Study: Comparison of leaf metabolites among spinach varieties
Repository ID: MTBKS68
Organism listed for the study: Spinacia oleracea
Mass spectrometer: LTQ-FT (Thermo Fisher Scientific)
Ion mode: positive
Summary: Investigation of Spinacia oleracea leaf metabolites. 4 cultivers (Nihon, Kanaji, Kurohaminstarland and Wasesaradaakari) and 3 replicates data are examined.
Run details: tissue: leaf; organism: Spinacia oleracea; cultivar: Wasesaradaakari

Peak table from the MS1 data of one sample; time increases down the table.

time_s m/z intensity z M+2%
2358 541.281 2.4e4 - -
2358 810.399 1.9e4 - -
2358 392.294 8.9e3 - -
2360 818.517 1.3e4 - -
2360 843.454 1.1e4 - -
2360 810.448 6.4e3 - -
2360 785.621 5.5e3 - -
2363 143.118 9.7e3 - -
2363 786.557 8.2e3 - -
2365 142.097 2.0e4 - -
2365 1470.421 1.5e4 - -
2365 783.573 9.7e3 - -
2367 1102.568 3.3e4 2 -
2367 266.232 2.8e4 - -
2367 1470.088 1.8e4 - -
2367 1469.752 1.8e4 1 -
2367 1102.318 1.8e4 - -
2367 380.041 5.7e3 - -
2367 391.283 5.4e3 - -
2369 1103.320 3.0e4 - -
2369 394.325 7.9e3 - -
2369 1103.700 4.9e3 - -
2371 142.097 2.2e4 - -
2373 377.041 3.9e4 - -
2375 280.248 7.6e3 - -
2375 621.254 6.9e3 - -
2376 379.038 2.8e4 - -
2376 742.537 8.7e3 - -
2376 392.294 8.4e3 - -
2376 397.754 7.8e3 - -
2378 638.439 1.9e4 1 -
2378 1132.737 1.5e4 - -
2378 592.501 7.1e3 - -
2380 266.232 3.5e4 - -
2380 756.583 1.4e4 - -
2380 1230.546 7.8e3 - -
2380 712.500 7.2e3 - -
2380 378.282 5.7e3 - -
2380 143.118 5.5e3 - -
2382 377.041 4.3e4 - -
2382 655.389 2.7e4 - -
2382 188.019 8.8e3 - -
2382 392.283 7.4e3 - -
2382 785.621 5.3e3 - -
2382 266.224 4.6e3 - -
2383 672.416 2.3e4 - -
2383 376.042 2.0e4 - -
2388 347.076 8.3e3 - -
2388 786.575 6.7e3 - -
2388 391.284 6.1e3 - -
2390 338.341 4.4e4 - -
2390 785.605 1.3e4 - -
2390 378.270 6.1e3 - -
2391 756.523 2.6e4 - -
2391 793.401 1.9e4 - -
2391 378.041 1.3e4 - -
2391 757.586 5.4e3 - -
2393 752.523 7.7e3 - -
2393 392.301 7.0e3 - -
2393 361.092 5.8e3 - -
2393 738.498 5.3e3 - -
2394 469.353 3.3e4 - -
2394 932.631 2.8e4 - -
2394 376.042 2.6e4 - -
2394 284.331 2.1e4 - -
2394 142.097 2.0e4 - -
2394 757.573 1.3e4 - -
2394 714.506 1.1e4 - -
2396 378.029 1.1e4 - -
2396 224.186 1.0e4 - -
2398 439.357 1.4e4 - -
2398 397.754 9.0e3 - -
2398 786.608 5.4e3 - -
2398 837.547 5.3e3 - -
2399 933.634 1.8e4 - -
2399 726.359 7.7e3 - -
2401 810.399 1.9e4 - -
2401 392.284 6.2e3 - -
2401 380.037 5.7e3 - -
2404 817.513 2.8e4 - -
2404 757.526 1.4e4 - -
2404 592.501 8.3e3 - -
2404 621.251 7.2e3 - -
2404 540.931 4.1e3 - -
2406 728.522 5.9e3 - -
2406 1119.659 5.4e3 - -
2410 415.210 4.3e4 - -
2410 759.573 1.1e4 - -
2411 1495.698 1.2e4 - -
2411 189.018 4.7e3 - -
2413 446.254 4.5e4 1 -
2413 266.232 3.1e4 - -
2413 235.182 1.6e4 - -
2413 432.226 5.8e3 - -
2413 1074.340 4.4e3 - -
2414 379.038 2.6e4 - -
2414 1170.758 2.1e4 1 -
2414 142.097 1.7e4 - -
2414 790.208 9.2e3 - -
2414 391.284 7.1e3 - -
2414 540.620 4.9e3 - -
2416 1198.790 3.4e4 1 -
2416 934.545 2.3e4 - -
2416 867.372 2.2e4 - -
2416 516.296 2.2e4 - -
2417 502.280 2.0e4 - -
2417 460.269 1.6e4 - -
2417 794.235 1.5e4 - -
2417 520.348 1.4e4 - -
2417 520.328 1.1e4 - -
2417 415.202 1.1e4 - -
2417 532.291 9.4e3 - -
2417 790.226 6.6e3 - -
2417 810.448 4.7e3 - -
2420 142.097 1.7e4 - -
2422 753.551 1.5e4 - -
2422 758.529 4.7e3 - -
2424 379.032 6.2e3 - -
2424 610.268 6.0e3 - -
2426 392.283 5.8e3 - -
2426 811.437 4.3e3 - -
2427 266.232 3.0e4 - -
2427 785.621 6.0e3 - -
2429 236.184 3.9e4 - -
2429 497.311 3.0e4 - -
2429 143.118 6.1e3 - -
2431 377.041 4.1e4 - -
2431 142.097 1.6e4 - -
2431 915.604 1.5e4 - -
2431 397.754 7.8e3 - -
2431 837.549 4.4e3 - -
2432 742.538 7.7e3 - -
2434 723.517 1.0e4 - -
2434 188.019 7.4e3 - -
2434 621.253 5.7e3 - -
2436 339.345 3.0e4 - -
2436 1124.681 1.7e4 - -
2436 835.543 1.3e4 - -
2436 392.287 8.0e3 - -
2436 392.301 5.8e3 - -
2437 236.184 3.8e4 - -
2437 1073.839 1.3e4 - -
2437 378.271 4.7e3 - -
2439 784.476 1.6e4 1 -
2439 280.248 9.4e3 - -
2440 338.338 9.7e3 - -
2442 377.041 4.0e4 - -
2442 142.097 2.0e4 - -
2442 540.955 6.0e3 - -
2444 249.206 1.5e4 - -
2445 198.185 4.0e3 - -
2447 266.232 3.3e4 - -
2447 376.042 2.2e4 - -
2447 347.076 6.6e3 - -
2447 783.575 6.4e3 - -
2447 380.023 5.4e3 - -
2448 711.495 1.5e4 - -
2448 612.208 1.4e4 - -
2448 376.045 7.3e3 - -
2448 786.576 6.7e3 - -
2450 1074.090 1.1e4 - -
2450 1074.343 8.2e3 - -
2450 916.607 7.9e3 - -
2450 394.324 7.8e3 - -
2452 304.641 8.4e3 - -
2452 361.092 5.7e3 - -
2453 253.086 1.2e4 - -
2453 754.557 6.0e3 - -
2453 377.046 3.9e3 - -
2455 754.538 2.8e4 - -
2455 784.635 4.2e3 - -
2456 379.038 3.4e4 - -
2456 541.281 2.0e4 - -
2456 757.572 1.4e4 - -
2456 188.019 7.6e3 - -
2456 1125.682 7.3e3 - -
2456 143.118 6.0e3 - -
2458 266.233 2.3e4 - -
2458 1139.651 2.1e4 - -
2458 378.281 1.0e4 - -
2458 592.502 8.1e3 - -
2459 741.526 9.2e3 - -
2459 392.302 5.7e3 - -
2461 1160.996 1.2e4 - -
2461 520.347 1.1e4 - -
2461 610.211 6.7e3 - -
2461 818.412 6.6e3 - -
2461 378.271 5.1e3 - -
2462 469.353 3.1e4 - -
2462 378.042 1.4e4 - -
2462 390.278 1.3e4 - -
2464 353.268 1.3e4 - -
2464 198.185 8.6e3 - -
2464 224.185 6.1e3 - -
2464 758.527 5.2e3 - -
2466 249.206 1.7e4 - -
2466 1123.595 1.3e4 - -
2466 1495.690 1.3e4 - -
2466 540.620 9.0e3 - -
2466 551.351 7.0e3 - -
2466 756.497 5.1e3 - -
2466 267.235 4.6e3 - -
2467 1159.994 2.9e4 - -
2467 142.097 2.0e4 - -
2467 843.454 1.2e4 - -
2469 755.542 1.4e4 - -
2469 786.556 4.6e3 - -
2470 643.588 6.0e3 - -
2472 1159.658 1.6e4 - -
2472 1392.859 4.5e3 - -
2474 379.038 3.4e4 - -
2474 1160.328 2.8e4 - -
2474 591.498 1.6e4 - -
2474 378.278 1.1e4 - -
2474 837.551 6.2e3 - -
2474 380.026 6.0e3 - -
2475 339.345 4.6e4 - -
2475 376.029 1.6e4 - -
2475 726.360 1.3e4 - -
2475 1073.839 1.1e4 - -
2475 784.522 8.8e3 - -
2475 608.267 5.1e3 - -
2477 390.278 2.0e4 - -
2477 235.182 1.8e4 - -
2477 142.097 1.7e4 - -
2477 249.206 1.3e4 - -
2477 1073.589 1.0e4 - -
2477 361.091 7.3e3 - -
2477 785.621 7.2e3 - -
2478 1160.662 2.6e4 - -
2478 382.029 1.2e4 - -
2480 266.232 2.7e4 - -
2480 392.294 9.5e3 - -
2480 1141.660 8.5e3 - -
2480 392.285 7.2e3 - -
2480 378.780 5.8e3 - -
2480 610.268 5.3e3 - -
2482 390.780 8.7e3 - -
2482 347.076 5.6e3 - -
2485 169.171 7.0e3 - -
2488 599.409 2.6e4 1 -
2488 291.704 1.7e4 - -
2488 712.500 7.2e3 - -
2489 291.712 1.8e4 2 -
2489 188.020 9.1e3 - -
2489 280.248 5.5e3 - -
2490 390.278 2.8e4 - -
2490 291.702 1.3e4 - -
2490 811.437 6.0e3 - -
2492 236.184 3.2e4 - -
2492 291.710 1.9e4 2 -
2493 583.442 1.0e4 - -
2493 759.572 6.7e3 - -
2495 757.573 1.3e4 - -
2496 390.780 1.7e4 - -
2496 253.086 1.4e4 - -
2496 380.024 9.7e3 - -
2498 810.399 1.4e4 - -
2498 811.381 7.7e3 - -
2499 236.184 3.3e4 - -
2499 378.278 9.9e3 - -
2499 224.186 7.6e3 - -
2499 540.620 6.2e3 - -
2499 592.501 6.1e3 - -
2501 843.454 1.6e4 - -
2501 338.346 1.3e4 - -
2501 835.544 9.5e3 - -
2501 1103.703 9.5e3 - -
2501 737.494 6.7e3 - -
2501 378.046 4.8e3 - -
2502 390.780 1.8e4 2 -
2502 235.183 1.5e4 - -
2502 338.334 1.1e4 - -
2502 785.605 9.2e3 - -
2504 249.206 1.4e4 - -
2505 377.041 4.6e4 - -
2505 236.184 3.8e4 - -
2505 142.097 2.0e4 - -
2507 609.309 4.0e3 - -
2508 266.232 3.1e4 - -
2508 340.348 7.2e3 - -
2510 810.434 7.7e3 - -
2511 188.019 7.3e3 - -
2511 756.494 6.9e3 - -
2511 786.556 6.4e3 - -
2513 359.076 7.3e3 - -
2513 389.270 6.8e3 - -
2513 260.183 6.1e3 - -
2514 254.175 1.9e4 - -
2514 1141.662 8.3e3 - -
2514 584.429 6.8e3 - -
2514 390.260 5.6e3 - -
2516 392.294 9.2e3 - -
2516 785.621 5.8e3 - -
2518 607.265 1.5e4 - -
2519 390.786 6.6e3 - -
2522 409.754 1.6e4 - -
2522 540.931 3.6e3 - -
2524 304.641 8.4e3 - -
2528 715.510 2.5e4 - -
2528 810.398 1.6e4 - -
2528 1103.702 9.9e3 - -
2528 410.256 8.8e3 - -
2530 730.538 2.6e4 - -
2530 612.208 1.0e4 - -
2530 470.357 9.6e3 - -
2530 260.186 7.5e3 - -
2531 551.352 7.1e3 - -
2531 800.033 5.7e3 - -
2533 394.313 1.1e4 - -
2534 236.184 3.4e4 - -
2534 541.281 2.1e4 - -
2536 376.042 2.0e4 1 -
2536 1141.661 8.9e3 - -
2536 780.638 4.6e3 - -
2538 389.270 1.2e4 - -
2538 810.936 7.2e3 - -
2539 260.183 6.4e3 - -
2542 236.184 4.2e4 - -
2542 188.019 1.1e4 - -
2542 757.573 7.8e3 - -
2542 783.580 7.2e3 - -
2544 339.345 4.0e4 - -
2544 378.029 1.6e4 - -
2544 389.271 1.6e4 2 -
2545 394.320 1.2e4 - -
2545 390.761 6.7e3 - -
2545 714.483 6.1e3 - -
2545 786.553 4.7e3 - -
2547 390.289 1.4e4 - -
2547 338.347 1.3e4 - -
2547 778.460 5.4e3 - -
2548 390.780 2.5e4 2 -
2548 1133.741 1.2e4 - -
2548 143.118 7.3e3 - -
2550 266.233 3.7e4 - -
2550 142.097 2.0e4 - -
2550 376.031 1.9e4 - -
2550 609.300 1.2e4 - -
2550 260.189 1.1e4 - -
2551 780.161 6.5e3 - -
2553 607.266 1.5e4 - -
2553 731.541 1.4e4 - -
2553 755.541 7.6e3 - -
2556 878.548 1.8e4 - -
2556 394.313 1.3e4 - -
2556 711.497 6.8e3 - -
2557 376.031 2.3e4 - -
2557 1140.657 2.0e4 - -
2557 726.361 1.4e4 - -
2557 188.019 1.1e4 - -
2557 394.301 8.2e3 - -
2557 778.448 7.4e3 - -
2559 236.184 4.1e4 - -
2559 1388.831 3.0e4 - -
2559 780.475 1.5e4 - -
2559 389.773 1.2e4 - -
2560 781.465 6.4e3 - -
2562 389.275 1.0e4 - -
2563 938.545 6.7e3 - -
2565 776.525 9.9e3 - -
2566 879.048 1.6e4 - -
2568 541.282 2.0e4 - -
2569 783.549 8.0e3 - -
2571 1103.705 1.2e4 - -
2571 390.257 1.0e4 - -
2571 775.553 9.6e3 - -
2572 260.188 1.4e4 - -
2572 783.523 7.1e3 - -
2574 389.772 1.0e4 - -
2575 389.260 1.7e4 2 -
2575 937.543 1.5e4 - -
2575 394.323 1.2e4 - -
2575 260.177 7.8e3 - -
2577 266.233 3.2e4 - -
2577 390.769 2.5e4 - -
2577 376.031 2.0e4 - -
2577 878.047 1.8e4 - -
2577 742.539 1.5e4 - -
2577 260.188 1.3e4 - -
2577 260.184 9.3e3 - -
2578 260.178 1.2e4 - -
2578 1133.744 1.1e4 - -
2578 390.291 6.3e3 - -
2580 615.490 3.6e4 - -
2580 775.523 2.1e4 - -
2580 1495.692 1.7e4 - -
2580 480.309 1.1e4 - -
2581 394.315 1.2e4 - -
2581 781.465 1.0e4 - -
2581 189.018 9.0e3 - -
2583 1132.740 1.7e4 - -
2583 392.284 9.7e3 - -
2584 758.531 1.1e4 - -
2585 488.272 3.8e4 - -
2585 389.271 3.7e4 - -
2585 614.471 1.8e4 - -
2585 954.664 1.8e4 - -
2585 780.411 5.4e3 - -
2587 266.233 2.9e4 - -
